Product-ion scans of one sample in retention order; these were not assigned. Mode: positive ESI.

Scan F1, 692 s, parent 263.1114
m/z (Th)	INTENSITY
111.0444	999
85.0644	910
95.0129	592
105.0703	124
153.0949	121
179.0712	104
151.0740	81
83.0454	78
97.0250	71
93.0324	68
161.0542	60
121.0615	57
217.1289	57
86.0704	55
91.0533	49
119.0818	48
96.0168	47
123.0781	47

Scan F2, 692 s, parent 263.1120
m/z (Th)	INTENSITY
85.0644	999
111.0439	937
95.0133	596
153.0906	114
57.0711	109
179.0699	107
135.0793	94
97.0288	92
83.0492	81
112.0461	75
151.0696	68
217.1195	67
219.1433	67
83.0834	57
105.0726	57
97.0751	55
125.0955	55
67.0525	52

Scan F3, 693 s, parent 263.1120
m/z (Th)	INTENSITY
85.0647	999
111.0450	784
95.0130	671
57.0700	145
179.0681	136
151.0753	124
217.1202	89
153.0966	81
86.0670	73
147.0815	68
83.0477	62
113.0886	59
149.0629	57
107.0834	55
218.1132	51
94.0303	51
96.0184	50
246.1184	49

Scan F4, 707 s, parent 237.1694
m/z (Th)	INTENSITY
105.0694	999
119.0860	817
95.0861	801
161.1340	788
93.0697	744
81.0689	677
149.1325	640
121.0988	561
159.1178	556
107.0857	512
133.1015	476
79.0527	406
135.1158	367
69.0715	311
117.0647	285
71.0482	248
91.0556	234
109.1016	222

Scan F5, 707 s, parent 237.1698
m/z (Th)	INTENSITY
105.0707	999
161.1314	983
95.0861	724
93.0697	645
119.0876	589
107.0857	556
133.0999	479
81.0702	381
121.1009	353
149.1334	343
135.1194	307
109.1005	285
69.0686	281
91.0552	217
159.1179	207
162.1385	185
67.0523	173
79.0547	170

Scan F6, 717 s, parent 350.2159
m/z (Th)	INTENSITY
175.1119	999
135.0814	334
119.0840	326
269.1916	324
121.1015	279
213.1249	243
173.0948	223
255.1729	209
133.1014	201
105.0690	177
149.0918	175
93.0710	169
109.0637	161
297.1805	155
91.0556	135
241.1201	135
95.0858	125
147.1182	124

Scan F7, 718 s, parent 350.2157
m/z (Th)	INTENSITY
175.1113	999
135.0799	545
269.1867	423
173.0936	396
297.1851	347
213.1259	312
119.0855	289
121.0987	256
149.0946	214
159.1154	202
161.0950	200
255.1723	195
107.0855	186
161.1290	179
105.0691	174
95.0840	157
185.0924	155
279.1773	142

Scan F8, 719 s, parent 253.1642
m/z (Th)	INTENSITY
85.0636	999
121.1013	668
81.0687	591
127.0747	560
135.1167	552
95.0860	513
107.0846	492
119.0852	491
109.1013	425
93.0693	344
109.0633	335
99.0457	302
177.1277	295
159.1212	285
175.1485	266
105.0700	259
133.1045	220
149.1313	194

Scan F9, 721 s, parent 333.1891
m/z (Th)	INTENSITY
175.1120	999
135.0793	538
121.1005	427
173.0942	290
93.0704	274
269.1873	257
213.1264	239
149.0934	231
95.0866	230
105.0686	227
133.1003	219
161.0952	219
107.0853	197
147.1148	191
121.0647	189
147.0788	178
119.0851	171
131.0856	128

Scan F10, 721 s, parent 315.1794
m/z (Th)	INTENSITY
300.0634	999
175.1104	334
135.0797	316
301.0662	226
213.1259	187
145.0998	163
157.1034	148
119.0814	142
269.1898	137
173.0950	118
105.0678	110
93.0700	110
121.0658	107
91.0540	94
121.1031	92
161.1322	88
131.0864	80
251.1743	79

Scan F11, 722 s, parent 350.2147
m/z (Th)	INTENSITY
175.1118	999
135.0804	490
173.0970	316
269.1872	312
297.1832	247
213.1255	236
121.0996	205
95.0846	146
176.1145	145
93.0702	144
149.0954	130
145.1008	126
105.0690	123
161.0982	115
159.0803	115
199.1116	114
133.1004	112
147.1175	111

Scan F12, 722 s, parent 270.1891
m/z (Th)	INTENSITY
85.0652	999
121.1011	956
127.0753	821
109.1006	704
81.0694	585
119.0866	522
109.0652	484
159.1157	483
175.1475	410
107.0859	360
93.0692	335
135.1147	321
137.0936	287
95.0858	255
177.1274	247
199.1478	210
105.0684	169
175.1124	158

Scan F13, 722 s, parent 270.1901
m/z (Th)	INTENSITY
85.0641	999
127.0760	958
121.1000	861
119.0848	712
81.0695	690
109.1009	604
159.1164	557
109.0638	459
133.1015	376
95.0864	321
199.1469	315
175.1471	305
93.0691	280
107.0871	275
137.0979	247
135.1162	236
177.1265	225
139.1112	214

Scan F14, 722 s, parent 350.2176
m/z (Th)	INTENSITY
175.1116	999
135.0800	553
269.1892	399
121.0988	264
173.0982	263
213.1284	249
297.1817	171
161.0967	161
157.0993	154
107.0859	136
145.1015	132
149.0931	130
95.0863	129
81.0690	126
121.0677	126
176.1148	123
187.1147	113
147.1164	109

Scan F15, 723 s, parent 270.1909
m/z (Th)	INTENSITY
121.1012	999
127.0761	995
85.0641	981
81.0690	804
159.1170	779
119.0863	777
109.1010	774
135.1171	583
109.0639	559
175.1454	427
93.0701	407
133.1023	381
95.0864	380
177.1277	350
137.0977	334
107.0864	324
139.1101	267
199.1488	260

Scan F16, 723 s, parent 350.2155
m/z (Th)	INTENSITY
175.1110	999
135.0804	380
269.1879	326
173.0966	298
133.0999	243
121.1024	224
119.0840	213
161.0962	186
176.1116	169
297.1874	164
145.1007	162
149.0950	159
213.1241	157
95.0860	144
93.0706	143
107.0840	138
159.1139	118
241.1198	111

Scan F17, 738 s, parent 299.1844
m/z (Th)	INTENSITY
119.0855	999
157.0992	807
159.1158	554
105.0681	444
197.1311	225
169.0999	217
145.1002	201
142.0778	191
91.0528	158
131.0867	147
155.0888	145
211.1430	114
69.0722	104
143.0856	100
183.1143	96
117.0695	91
93.0704	90
225.1346	84

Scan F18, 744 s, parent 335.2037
m/z (Th)	INTENSITY
175.1111	999
176.1154	130
135.0788	124
149.0969	96
121.0987	87
161.0953	82
133.1013	59
157.0974	59
105.0689	57
121.0621	42
81.0694	41
131.0858	40
173.0927	38
93.0710	35
95.0844	32
107.0848	31
159.0759	30
91.0538	30

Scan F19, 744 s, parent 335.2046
m/z (Th)	INTENSITY
175.1116	999
176.1145	133
135.0794	100
121.0630	78
149.0948	78
107.0835	52
173.0959	50
133.0998	49
161.0969	48
95.0841	48
121.0991	46
157.0999	42
137.0951	38
159.1115	34
147.1095	33
81.0712	31
119.0867	30
163.1088	29

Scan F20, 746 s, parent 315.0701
m/z (Th)	INTENSITY
300.0611	999
301.0660	250
175.1115	117
285.0390	43
299.0553	33
302.0641	29
107.0824	26
300.1838	23
272.0678	20

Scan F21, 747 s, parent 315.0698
m/z (Th)	INTENSITY
300.0628	999
301.0642	181
299.0553	40
285.0372	39
302.0644	30

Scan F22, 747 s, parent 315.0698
m/z (Th)	INTENSITY
300.0629	999
301.0663	165
285.0388	41
299.0555	39
272.0663	21

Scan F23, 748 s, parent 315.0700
m/z (Th)	INTENSITY
300.0625	999
301.0657	166
285.0394	43
299.0546	34

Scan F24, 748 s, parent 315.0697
m/z (Th)	INTENSITY
300.0623	999
301.0654	154
285.0407	38
299.0542	37

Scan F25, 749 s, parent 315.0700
m/z (Th)	INTENSITY
300.0623	999
301.0656	166
285.0395	42
299.0539	32
272.0660	22

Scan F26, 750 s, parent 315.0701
m/z (Th)	INTENSITY
300.0623	999
301.0659	165
285.0392	40
299.0550	36

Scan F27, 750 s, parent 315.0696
m/z (Th)	INTENSITY
300.0622	999
301.0667	158
285.0390	43
299.0548	38

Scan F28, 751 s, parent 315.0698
m/z (Th)	INTENSITY
300.0621	999
301.0653	168
285.0386	41
299.0536	35
302.0668	21

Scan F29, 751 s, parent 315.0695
m/z (Th)	INTENSITY
300.0622	999
301.0662	161
285.0395	37
299.0554	34
272.0676	22

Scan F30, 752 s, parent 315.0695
m/z (Th)	INTENSITY
300.0623	999
301.0652	162
285.0399	43
299.0549	33
272.0673	21

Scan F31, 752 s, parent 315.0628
m/z (Th)	INTENSITY
300.0623	999
301.0658	160
285.0390	40
299.0533	39
272.0658	23
302.0700	21

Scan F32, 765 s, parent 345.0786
m/z (Th)	INTENSITY
330.0728	999
312.0689	667
329.0652	556
281.0414	442
287.0567	439
315.0498	417
331.0760	236
313.0631	178
284.0652	139
330.2065	89
316.0497	80
285.0726	75
253.0504	73
253.0917	71
282.0472	68
101.1366	67
185.1304	61
170.0133	58

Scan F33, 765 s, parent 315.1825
m/z (Th)	INTENSITY
300.0636	999
301.0631	309
119.0829	111
285.0354	71
159.1190	68
135.0802	60
121.1019	46
272.0640	43
179.0237	41
83.0478	41
93.0715	39
183.1508	36
195.1219	35
199.0714	35
185.1239	34
184.1175	32
259.1635	32
105.0759	32

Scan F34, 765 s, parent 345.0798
m/z (Th)	INTENSITY
330.0719	999
312.0619	706
329.0648	666
287.0552	407
281.0455	393
315.0489	348
331.0772	202
284.0728	118
313.0635	115
288.0568	69
282.0502	57
311.0513	56
316.0539	54
332.0754	49
314.0710	41
285.0681	40
289.0637	37
253.0489	37

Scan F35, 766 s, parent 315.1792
m/z (Th)	INTENSITY
300.0618	999
301.0616	179
119.0854	114
93.0691	89
302.1055	61
159.1206	58
259.1344	57
121.0610	55
81.0690	52
200.1102	48
133.1064	48
253.2091	48
105.0663	44
271.2054	41
286.0327	41
175.1179	40
285.0496	38

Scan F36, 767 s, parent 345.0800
m/z (Th)	INTENSITY
330.0733	999
312.0616	799
329.0667	640
287.0563	389
315.0492	364
281.0458	346
331.0741	194
313.0676	165
282.0456	91
284.0698	82
316.0546	71
288.0594	59
311.0538	55
253.0515	55
300.0663	54
314.0667	33
283.0577	25
332.0741	24

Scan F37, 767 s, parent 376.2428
m/z (Th)	INTENSITY
302.1792	999
293.1995	578
292.2008	484
209.1231	404
359.2408	340
218.0837	262
208.1326	259
219.1440	215
119.0831	175
227.1710	175
85.0628	165

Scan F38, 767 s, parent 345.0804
m/z (Th)	INTENSITY
330.0729	999
312.0620	737
329.0648	641
287.0547	405
315.0513	310
281.0443	290
331.0748	163
313.0685	156
284.0684	105
288.0572	71
282.0484	55
311.0562	50
300.0627	44
253.0506	42
316.0599	41
314.0710	22
301.0690	21
332.0780	21

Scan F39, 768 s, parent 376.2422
m/z (Th)	INTENSITY
302.1829	999
293.1870	734
292.2010	726
209.1261	533
218.1270	356
303.1826	205
258.1752	185
358.2742	168
292.3286	165
191.0993	148
303.0773	133
275.1774	130
276.1575	128
279.0498	125

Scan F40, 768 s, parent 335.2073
m/z (Th)	INTENSITY
121.1018	999
161.1306	334
93.0692	276
119.0859	186
159.1214	145
81.0697	136
136.0788	118
95.0856	108
213.1261	107
133.1054	102
209.1222	89
121.0605	88
162.1389	84
149.0951	80
105.0688	78
175.1172	78
139.0812	70
135.1143	65

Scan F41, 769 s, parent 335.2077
m/z (Th)	INTENSITY
121.1019	999
161.1329	377
159.1169	265
93.0705	237
122.1120	199
157.0993	117
119.0802	112
127.0735	97
105.0716	90
213.1334	89
81.0679	75
199.1482	73
109.0721	70
171.1094	70
91.0542	69
145.1026	67
133.1013	66
135.0816	66

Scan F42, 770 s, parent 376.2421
m/z (Th)	INTENSITY
302.1872	999
292.2028	781
293.1880	717
209.1287	358
275.1720	221
303.1912	183
294.1936	173
358.2493	169
208.1438	115
219.1192	84
303.2694	59
210.1225	56
359.2500	51

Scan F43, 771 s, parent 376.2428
m/z (Th)	INTENSITY
302.1846	999
293.1878	746
292.2009	582
209.1294	408
358.2455	232
303.1916	178
294.1979	151
275.1753	119
210.1195	97
218.1322	94
208.1356	83
359.2600	46
126.0574	40
343.2240	38

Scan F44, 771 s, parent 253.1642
m/z (Th)	INTENSITY
149.1331	999
107.0852	430
93.0709	415
147.1166	318
189.1672	282
133.0993	254
95.0124	247
105.0694	197
81.0684	196
137.1328	141
95.0836	139
121.1000	130
119.0840	128
69.0694	125
175.1472	77
150.1358	77
151.1128	74
159.1205	68

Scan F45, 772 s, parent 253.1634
m/z (Th)	INTENSITY
149.1316	999
95.0123	485
93.0700	342
147.1151	328
133.1015	251
189.1648	226
107.0849	225
105.0693	186
81.0689	128
150.1348	124
121.1035	108
159.1206	80
137.1340	75
95.0841	71
135.1157	71
119.0833	67
91.0522	54
109.0652	52

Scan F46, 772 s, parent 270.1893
m/z (Th)	INTENSITY
149.1325	999
189.1636	693
147.1170	361
93.0708	253
235.1660	204
207.1749	190
133.0993	176
217.1558	157
105.0693	150
107.0845	141
151.1115	130
95.0842	109
159.1181	104
190.1736	99
121.1019	93
119.0853	92
150.1324	82
137.1333	77

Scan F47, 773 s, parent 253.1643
m/z (Th)	INTENSITY
95.0126	999
149.1316	749
93.0701	295
107.0855	222
189.1632	183
147.1170	172
133.0997	154
105.0689	119
85.0650	118
96.0172	115
121.1024	113
79.0521	105
150.1380	92
109.1004	90
95.0865	68
81.0704	56
69.0698	49
137.1320	46

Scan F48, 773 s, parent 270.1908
m/z (Th)	INTENSITY
149.1324	999
189.1626	696
147.1184	474
235.1680	279
93.0688	275
107.0846	264
207.1746	171
105.0722	154
133.1006	153
217.1614	133
137.1279	116
159.1180	104
150.1342	99
190.1703	94
95.0840	90
121.1029	83
191.1779	75
151.1077	75

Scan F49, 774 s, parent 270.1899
m/z (Th)	INTENSITY
149.1330	999
189.1641	802
147.1172	318
107.0840	199
235.1709	199
207.1739	170
121.0994	167
105.0696	161
151.1114	160
93.0684	158
95.0853	137
81.0681	125
133.1001	113
137.1280	113
135.1152	110
150.1411	100
175.1457	87
217.1581	75

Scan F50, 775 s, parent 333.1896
m/z (Th)	INTENSITY
121.1016	999
175.1092	297
135.0791	235
105.0692	212
93.0725	165
159.1173	158
107.0875	137
119.0839	126
95.0846	125
161.1334	124
133.0991	122
149.0967	116
147.0792	114
227.0984	92
171.1121	91
213.1274	83
121.0670	79
199.1359	74

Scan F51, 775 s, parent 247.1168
m/z (Th)	INTENSITY
95.0123	999
229.1208	350
147.0796	281
83.0468	277
109.1008	195
119.0839	142
93.0690	107
133.0992	103
105.0681	102
159.0808	85
79.0525	83
121.0979	69
151.1129	68
183.1247	67
109.0702	66
128.0827	65
161.0945	65
173.1369	65

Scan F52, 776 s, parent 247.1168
m/z (Th)	INTENSITY
95.0122	999
83.0486	335
147.0790	223
229.1214	126
81.0682	99
119.0849	88
109.1030	83
93.0705	83
121.1002	66
79.0590	65
91.0513	59
129.0693	55
159.0814	50
81.0324	49
131.0864	48
201.1359	45
173.1428	41
133.0982	39

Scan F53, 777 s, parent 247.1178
m/z (Th)	INTENSITY
95.0127	999
83.0487	312
147.0805	296
119.0829	92
229.1170	69
81.0700	63
93.0694	55
129.0690	47
109.1002	40
79.0521	37
121.0984	35
117.0705	32
151.0766	32
105.0715	28
125.0580	28
133.0999	26
132.0567	24
91.0544	23

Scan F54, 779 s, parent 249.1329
m/z (Th)	INTENSITY
95.0125	999
83.0496	131
147.0797	116
121.1008	46
96.0168	34
81.0693	32
119.0864	31
79.0542	25
151.0744	25

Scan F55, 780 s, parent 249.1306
m/z (Th)	INTENSITY
95.0128	999
83.0489	195
147.0802	150
96.0167	45
119.0858	41
121.0994	39
81.0693	34
91.0545	30
105.0673	26
93.0687	26
129.0725	25

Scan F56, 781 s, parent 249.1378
m/z (Th)	INTENSITY
95.0131	999
83.0489	178
147.0822	129
96.0163	58
93.0717	43
119.0844	41
81.0685	36
79.0521	35
85.0661	32
129.0699	30
91.0537	24
121.1041	23
151.0746	21

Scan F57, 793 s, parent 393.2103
m/z (Th)	INTENSITY
376.2591	999
191.1417	789
201.1280	665
297.1715	530
219.1385	481
133.1034	400
95.0517	363
377.2608	337
175.1483	335
315.1862	238
119.0869	181
209.1509	163
237.1475	155
220.1443	149
255.1622	137
298.1702	137
251.1598	136
173.1346	108

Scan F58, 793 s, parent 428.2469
m/z (Th)	INTENSITY
201.1295	999
113.0953	774
95.0495	762
297.1743	646
315.1929	512
375.2161	488
191.1443	485
219.1369	451
255.1628	300
202.1304	285
237.1464	268
175.1451	250
333.2146	234
231.1364	222
173.1312	216
95.0844	211
269.1945	194
119.0864	180

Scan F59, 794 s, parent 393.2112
m/z (Th)	INTENSITY
376.2603	999
191.1415	845
219.1377	771
297.1696	640
95.0482	528
201.1295	473
377.2602	366
133.1005	354
119.0837	333
175.1475	268
192.1450	246
251.1631	213
298.1940	161
109.1032	154
209.1563	143
255.1590	142
203.1411	123
237.1492	106

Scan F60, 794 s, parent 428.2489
m/z (Th)	INTENSITY
201.1275	999
297.1746	901
95.0494	745
191.1432	738
375.2162	727
219.1372	656
113.0972	584
237.1479	508
175.1461	373
315.1957	352
255.1626	320
133.1036	310
376.2160	308
333.2075	299
269.1893	280
231.1345	268
95.0854	264
298.1743	262

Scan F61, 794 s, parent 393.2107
m/z (Th)	INTENSITY
191.1428	999
376.2568	870
219.1379	828
297.1678	689
95.0498	654
133.1007	593
201.1274	583
175.1506	355
377.2655	312
192.1479	245
255.1633	235
83.0483	230
95.0843	208
119.0854	191
298.1745	176
202.1290	172
269.1951	168
237.1521	161

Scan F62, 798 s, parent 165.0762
m/z (Th)	INTENSITY
95.0126	999
121.0279	192
95.0490	177
77.0399	123
83.0474	69
119.0863	39
65.0360	34
107.0819	34

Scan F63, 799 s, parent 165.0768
m/z (Th)	INTENSITY
95.0123	999
121.0296	153
95.0489	147
77.0385	83
83.0479	39
96.0140	39
117.0806	35
134.1231	32

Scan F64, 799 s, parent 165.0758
m/z (Th)	INTENSITY
95.0136	999
121.0276	207
95.0504	127
121.0543	69
77.0418	59
108.0911	54
109.0732	50
105.0705	44
148.0435	42
118.0725	35

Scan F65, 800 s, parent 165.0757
m/z (Th)	INTENSITY
95.0130	999
95.0460	310
77.0395	130
96.0180	87
121.0328	60
105.0667	49
67.0215	46
65.0405	45

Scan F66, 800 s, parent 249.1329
m/z (Th)	INTENSITY
95.0128	999
85.0642	573
165.0896	117
147.0861	55
96.0155	51
57.0700	50
81.0686	48
86.0718	33
83.0500	21

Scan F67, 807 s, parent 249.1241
m/z (Th)	INTENSITY
95.0123	999
85.0647	632
165.0865	187
147.0810	84
57.0699	71
91.0533	69
129.0668	68
145.1040	48
96.0111	46
175.1071	40
119.0857	36
149.0789	34

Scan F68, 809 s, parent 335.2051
m/z (Th)	INTENSITY
121.1003	999
105.0700	156
93.0700	147
122.1070	142
119.0852	136
159.1245	132
147.1153	125
175.1045	123
213.1215	123
146.0992	94
94.0770	89
109.1009	85
189.1674	84
81.0717	81
178.1812	80
107.1049	76
187.1041	76
145.1073	71

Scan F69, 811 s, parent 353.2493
m/z (Th)	INTENSITY
121.1013	999
81.0706	164
93.0703	159
95.0820	152
261.2184	139
122.1046	131
175.1107	128
159.1142	114
213.1262	108
135.1122	101
109.1013	96
123.1159	95
271.2003	80
83.0853	77
99.0828	77
187.1397	77
299.2051	74
131.0849	71

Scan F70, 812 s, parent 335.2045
m/z (Th)	INTENSITY
121.1011	999
93.0700	131
213.1267	118
119.0837	70
122.1050	68
145.0983	62
159.1180	55
107.0846	54
79.0527	50
175.1075	49
109.1017	46
105.0697	35
135.1141	34
185.1310	31
119.1082	31
195.1204	29
183.1071	28
91.0543	27

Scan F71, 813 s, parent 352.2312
m/z (Th)	INTENSITY
121.1032	999
81.0694	152
93.0708	142
159.1154	119
119.0859	113
95.0874	111
122.1061	103
213.1394	89
109.0985	77
123.1181	76
214.1310	74
151.0735	65
147.1179	63
157.0993	61
205.1177	59
153.0866	58
105.0673	57
195.1059	55

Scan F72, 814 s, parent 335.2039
m/z (Th)	INTENSITY
121.1012	999
93.0696	227
122.1030	144
119.0881	117
213.1272	107
91.0532	78
105.0685	65
159.1172	60
79.0515	42
227.1440	41
107.0842	40
135.0769	39
199.1464	37
81.0673	35
145.1012	35
146.1067	35
245.1783	33
271.2069	33

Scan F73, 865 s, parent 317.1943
m/z (Th)	INTENSITY
119.0852	999
195.1162	243
159.1158	231
157.0997	230
135.0808	183
120.0879	180
145.1053	149
105.0693	143
117.0663	80
183.1158	78
121.1002	77
196.1247	66
131.0863	62
171.1359	61
136.0811	59
137.0938	55
180.0845	55
160.1224	54

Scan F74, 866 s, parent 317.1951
m/z (Th)	INTENSITY
119.0860	999
159.1178	177
195.1141	167
135.0804	163
105.0701	159
145.1031	109
157.1017	107
120.0889	85
196.1169	54
71.0472	51
185.1289	48
169.1043	46
180.0985	45
183.1164	40
79.0525	38
181.1055	38
131.0872	38
142.0802	35

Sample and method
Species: Eremophila miniata
Mass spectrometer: micrOTOF-Q II
Sample: phylogenetic clade: h10; material: leaf extract; setting: eremean
Study: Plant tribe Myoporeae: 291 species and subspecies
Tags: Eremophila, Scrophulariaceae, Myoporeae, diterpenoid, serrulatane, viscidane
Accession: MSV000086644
